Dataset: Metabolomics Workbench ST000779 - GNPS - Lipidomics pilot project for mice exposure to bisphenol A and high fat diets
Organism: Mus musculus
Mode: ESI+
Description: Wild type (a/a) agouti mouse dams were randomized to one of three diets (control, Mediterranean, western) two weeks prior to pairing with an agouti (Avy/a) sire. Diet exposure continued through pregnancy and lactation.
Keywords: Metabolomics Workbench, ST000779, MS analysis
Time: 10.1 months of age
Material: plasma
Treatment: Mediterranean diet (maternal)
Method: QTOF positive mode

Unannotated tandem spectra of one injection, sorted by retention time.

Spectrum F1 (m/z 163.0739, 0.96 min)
163.0747	100
105.0341	71
53.0414	38
77.0378	11
51.0269	8
91.0551	5
50.0167	3

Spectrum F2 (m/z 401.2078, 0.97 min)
163.0751	100
59.0637	50
343.2435	12
343.2232	9
343.1266	8
296.9836	4
265.2504	4
163.1508	3
287.0661	2

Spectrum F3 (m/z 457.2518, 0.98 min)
457.2538	100
161.1316	71
401.1964	50
59.0630	42
133.1003	13
163.0739	13
401.2885	11
396.9987	10
135.0791	8
371.1531	6
343.2488	6
238.9989	4
289.0626	4
314.9829	4
119.0869	3
383.2960	3
177.1285	3
401.3316	3

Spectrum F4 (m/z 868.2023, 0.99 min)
868.2132	100
542.3237	99
614.1602	70
808.1898	58
184.0730	17
674.1873	14
518.3220	12
469.1190	8
525.1810	8
524.3114	7
674.2200	7
570.1682	3
559.1344	3
632.1746	3
413.0594	2

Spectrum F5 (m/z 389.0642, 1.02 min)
195.0362	100
371.0557	20
116.9679	11
389.0657	6

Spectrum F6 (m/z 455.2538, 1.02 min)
195.0359	100
455.2558	62
59.0632	58
371.0545	30
389.0673	7

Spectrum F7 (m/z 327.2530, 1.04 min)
327.2555	100
59.0627	16
95.0869	10
69.0741	9
155.0780	6
109.1025	5
67.0562	4
229.1793	4

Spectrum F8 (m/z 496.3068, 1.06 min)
397.2015	100
263.1280	80
184.0729	46
492.3083	43
100.1127	22
186.0775	18
185.0757	18
283.1772	7
371.0558	5
478.3185	4
475.3009	4
119.0845	3
408.9883	3
363.1714	3
479.3974	3
419.2307	3
135.0811	2

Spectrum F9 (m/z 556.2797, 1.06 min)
496.3185	100
556.2802	87
397.2018	38
263.1277	30
184.0729	16
497.2040	13
492.3067	8
185.0746	8
186.0774	6
496.4240	5
478.3171	4
496.3854	3
317.1808	3
283.1746	3
539.4176	3
475.2959	2
496.1826	2
104.1080	2

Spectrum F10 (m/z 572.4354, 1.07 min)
556.2793	100
572.4375	69
496.3074	28
497.2059	24
397.2020	20
496.3347	20
263.1274	16
556.3820	11
555.4036	6
556.3364	6
556.4473	5
415.2549	5
492.3137	5
496.1632	5
555.4233	4
221.1393	3
177.1103	3
186.0762	2

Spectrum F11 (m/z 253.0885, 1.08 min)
195.0358	100
59.0636	45
116.9682	38
253.0890	4
134.9779	3
88.9371	2
152.9886	2

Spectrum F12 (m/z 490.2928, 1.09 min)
419.1825	100
398.3248	40
490.2892	19
398.2014	16
416.3383	13
431.2170	10
285.1074	3
417.8599	2
195.0354	2

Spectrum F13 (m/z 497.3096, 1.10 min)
419.1842	100
398.3248	44
490.2903	31
398.2012	23
431.2234	15
263.1259	8
184.0733	7
264.1310	7
100.1124	7
186.0752	5
185.0756	4
416.3450	3
479.3291	3
416.3305	3
195.0406	3
416.2101	3
285.2476	3
490.3755	2

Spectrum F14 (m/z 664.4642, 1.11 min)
590.3223	100
531.2479	54
664.4655	14
407.2557	11
385.2766	7
647.4325	3

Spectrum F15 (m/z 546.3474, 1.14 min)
546.3463	100
184.0734	71
185.0764	18
186.0774	11
528.3366	4

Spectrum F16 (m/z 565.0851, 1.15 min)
546.3472	100
184.0729	52
185.0760	22
371.0544	16
186.0777	13
528.3378	4
195.0351	4
329.0087	3

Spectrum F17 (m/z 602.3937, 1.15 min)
544.3401	100
184.0731	37
582.2966	32
523.2220	9
602.3920	7
546.3481	4
526.3284	3

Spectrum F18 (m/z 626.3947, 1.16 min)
568.3400	100
606.2968	43
544.3392	40
184.0728	34
547.2224	12
626.3885	8
582.2931	6
606.4319	4
550.3278	3
523.2260	3
602.3939	2
510.2823	2

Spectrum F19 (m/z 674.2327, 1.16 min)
568.3381	100
184.0729	28
606.2963	26
544.3402	22
626.3325	15
616.1761	12
614.1698	7
626.3827	7
547.2240	5
550.3202	4
674.2258	3
526.3199	2
510.2807	2

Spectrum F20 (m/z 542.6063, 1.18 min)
483.2495	100
385.2742	46
526.2968	37
337.2738	29
146.9814	25
359.2557	6
516.3102	5
494.3249	3
184.0719	3
86.0972	2
457.2356	2
540.6124	2

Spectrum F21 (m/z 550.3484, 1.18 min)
542.3218	100
483.2499	47
550.3408	22
337.2748	18
146.9814	5
491.2725	4
526.2926	4
385.2753	4
359.2567	3
526.3295	2

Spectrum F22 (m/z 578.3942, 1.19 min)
520.3397	100
184.0731	43
542.3206	17
578.3932	9
550.3386	7
483.2481	7
502.3276	3
337.2751	2

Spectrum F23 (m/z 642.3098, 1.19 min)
642.3092	100
520.3404	93
184.0732	37
582.2884	20
343.1956	9
578.3931	7
526.2609	7
542.3211	7
502.3297	4
479.1883	4
483.2448	4
523.2153	3
104.1087	2
463.1933	2

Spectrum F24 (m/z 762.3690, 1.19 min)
568.3402	100
642.3098	71
520.3423	34
582.2864	24
184.0735	19
762.3680	17
343.1957	11
526.2634	8
550.3292	5
479.1874	5
523.2160	3
578.3910	3
542.3233	3

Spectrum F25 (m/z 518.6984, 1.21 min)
361.2750	100
502.2935	73
184.0728	7
203.1805	4
269.2293	3
330.2831	3

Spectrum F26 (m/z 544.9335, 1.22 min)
184.0732	100
185.0760	19
527.3343	13
526.3306	7
104.1076	6
86.0974	3
361.2758	3
125.0001	3
502.2992	3

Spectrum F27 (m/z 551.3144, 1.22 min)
184.0734	100
545.3450	58
185.0757	19
544.3375	17
527.3309	11
240.0988	7
526.3286	5
104.1081	4
479.1853	3
337.2740	2
343.1916	2

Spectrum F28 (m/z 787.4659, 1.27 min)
787.4615	100
766.5328	88
568.3412	14
749.5090	12
291.2346	2
550.3282	2

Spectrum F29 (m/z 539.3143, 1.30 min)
184.0743	100
502.3304	19
520.3401	10
337.2751	7
166.0637	5
443.2558	4
104.1081	4
125.0013	2
455.1887	2

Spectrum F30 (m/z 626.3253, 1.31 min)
184.0731	100
605.4284	63
568.3401	57
544.3369	48
526.3304	37
626.3311	28
547.3486	12
534.3535	11
104.1065	8
510.2867	7
605.3403	6
605.3040	6
327.2209	5
361.2758	5
526.2921	4
546.3494	3
566.3015	3
198.0870	2

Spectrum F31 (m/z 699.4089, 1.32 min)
678.4801	100
699.4106	62
661.4545	19
647.4398	6
291.2328	5
634.4568	4
639.4086	3
247.2063	3

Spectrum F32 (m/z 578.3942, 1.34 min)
520.3409	100
483.2494	18
542.3235	17
184.0736	12
578.3950	8
502.3309	6
104.1082	2

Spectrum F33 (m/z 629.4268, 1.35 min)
590.4268	100
573.4001	33
629.4308	15
291.2327	9
447.2597	5
247.2051	5
531.2518	3
590.3194	3
86.0977	2

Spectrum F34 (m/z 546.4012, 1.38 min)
184.0738	100
529.3747	17
528.3428	10
496.3425	4
403.2342	4
291.2326	3
544.6329	2
185.0758	2

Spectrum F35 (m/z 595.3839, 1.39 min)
595.3820	100
570.3559	46
184.0734	22
558.2938	3
552.3428	3
593.4969	1

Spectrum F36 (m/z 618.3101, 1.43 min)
568.3386	100
618.3094	41
509.2658	28
363.2903	7
558.2853	7
184.0732	4
559.1675	4
502.2584	3
385.2733	3
319.1936	2
146.9816	2

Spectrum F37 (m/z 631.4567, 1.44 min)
618.3109	100
631.4540	85
618.1831	66
568.3379	62
509.2669	23
558.2856	17
559.1693	12
502.2635	8
573.3691	7
473.2001	6
319.1969	5
618.3750	5
499.2084	4
59.0640	4
184.0733	4
618.4329	3
500.1487	3
363.2912	3

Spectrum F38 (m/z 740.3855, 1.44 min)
546.3560	100
184.0734	26
631.4531	20
740.3834	19
618.3064	11
618.1816	7
568.3373	7
528.3483	3
631.1940	3

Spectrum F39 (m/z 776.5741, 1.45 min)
776.5743	100
546.3556	29
591.3561	13
740.3873	5
184.0733	4
631.4488	2
177.1111	2
759.5455	2
133.0863	1
528.3398	1
618.3096	1
221.1383	1
618.1805	1
547.3351	1
568.3420	1
265.1649	1

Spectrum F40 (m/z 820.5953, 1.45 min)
776.5731	100
820.5996	75
591.3592	15
635.3854	8
546.3542	7
177.1124	2
759.5446	2

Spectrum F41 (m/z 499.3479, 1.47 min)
441.3223	100
499.3491	81
458.3481	80
315.1806	63
184.0734	22
186.0772	20
185.0771	17
291.2336	12
247.2051	8
165.0909	7
217.0185	7
209.1195	6
187.0812	5
59.0633	4
481.3434	3
271.1544	3
335.2617	3

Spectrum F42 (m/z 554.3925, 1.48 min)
496.3415	100
184.0737	48
544.3412	41
554.3925	10
526.3342	4
478.3323	3

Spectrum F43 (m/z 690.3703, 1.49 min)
496.3410	100
688.5228	50
184.0734	21
690.3699	19
644.4926	12
503.3047	10
478.3307	3
459.2801	2

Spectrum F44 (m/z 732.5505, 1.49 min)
732.5491	100
496.3412	63
688.5218	19
184.0735	16
547.3342	12
690.3658	9
690.5314	6
478.3341	4
177.1127	4
644.4966	3
503.3082	2
133.0853	2
614.1834	1
715.5204	1

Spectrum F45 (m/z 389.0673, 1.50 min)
195.0362	100
371.0550	13
116.9683	10
389.0652	3

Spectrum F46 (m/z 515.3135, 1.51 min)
463.3051	100
400.3430	88
478.3300	26
104.1078	16
515.3133	14
313.2736	11
478.2594	7
162.9479	5
449.1999	5
240.1017	5
431.1890	5
419.1904	4
341.2673	4
475.2152	3
419.2570	3
316.9523	2
371.0570	2
184.0755	2

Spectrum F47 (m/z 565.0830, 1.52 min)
522.3529	100
371.0532	92
184.0735	30
543.3278	27
543.3973	25
195.0367	17
484.2567	16
329.0049	13
515.3154	11
504.3479	10
565.0788	9
543.4304	7
310.9949	6
522.3990	6
548.2605	5
518.3225	3
268.9458	2
353.0371	2

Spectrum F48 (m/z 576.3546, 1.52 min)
371.0558	100
522.3530	71
195.0366	26
576.3591	25
329.0097	23
484.2475	18
543.3211	18
543.4020	16
369.2300	10
565.0972	10
504.3361	8
515.3091	6
311.0003	6
184.0743	6
268.9574	4
371.0885	3
548.2589	3
548.2787	3

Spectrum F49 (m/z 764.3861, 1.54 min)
570.3575	100
649.4524	73
515.3134	14
764.3895	13
184.0739	12
104.1076	5
552.3493	4
478.3316	2

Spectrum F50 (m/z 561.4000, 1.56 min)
546.3564	100
561.3974	42
184.0732	40
528.3469	15

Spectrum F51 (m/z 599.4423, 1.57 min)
599.4409	100
570.3563	35
104.1077	12
184.0732	11
552.3451	5
597.5546	1

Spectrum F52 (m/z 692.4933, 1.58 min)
601.4689	100
498.3456	83
599.4422	45
692.4943	34
497.3424	29
416.2588	13
415.2555	10
184.0728	9
496.3418	9
675.4691	6
480.3345	5
185.0775	3
570.3465	3
584.4437	3
600.4581	3
519.3313	3
589.1762	3

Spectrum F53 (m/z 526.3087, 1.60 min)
512.4145	100
327.2015	59
498.3457	38
495.3914	13
480.3401	8
177.1116	6
184.0730	5
186.0772	4
283.1746	3
221.1375	3
185.0772	3

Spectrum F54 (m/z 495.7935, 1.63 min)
184.0739	100
478.3301	39
104.1085	20
313.2755	7
86.0982	5
419.2545	3
258.1116	3
125.0006	3
166.0622	2

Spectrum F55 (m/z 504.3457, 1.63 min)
499.3497	100
504.3451	22
496.3433	20
184.0729	13
481.3388	9
186.0786	8
185.0755	6
478.3280	5
363.2851	2

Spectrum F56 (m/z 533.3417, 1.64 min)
499.3495	100
504.3462	42
533.3469	25
496.3450	23
481.3387	11
363.2927	5
184.0738	5
186.0786	4
478.3278	4
445.2712	4
497.7531	4
479.3319	3
185.0774	3
492.2313	2

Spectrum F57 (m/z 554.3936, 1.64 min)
496.3407	100
184.0735	11
534.2979	11
554.3937	8
478.3297	6
475.2240	2
104.1080	2

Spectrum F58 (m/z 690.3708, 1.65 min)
496.3408	100
572.3705	17
690.3702	14
184.0738	13
478.3305	5

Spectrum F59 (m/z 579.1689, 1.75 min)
339.2895	100
579.1670	62
480.3095	54
549.1578	30
462.2990	7
279.1154	4
308.2968	4
454.2932	4
433.1581	4
335.1806	3
117.0107	2

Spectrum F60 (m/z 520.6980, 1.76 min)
510.3550	100
184.0737	54
516.3893	9
499.3649	7
492.3480	7
502.3328	5
104.1077	4
359.2090	4
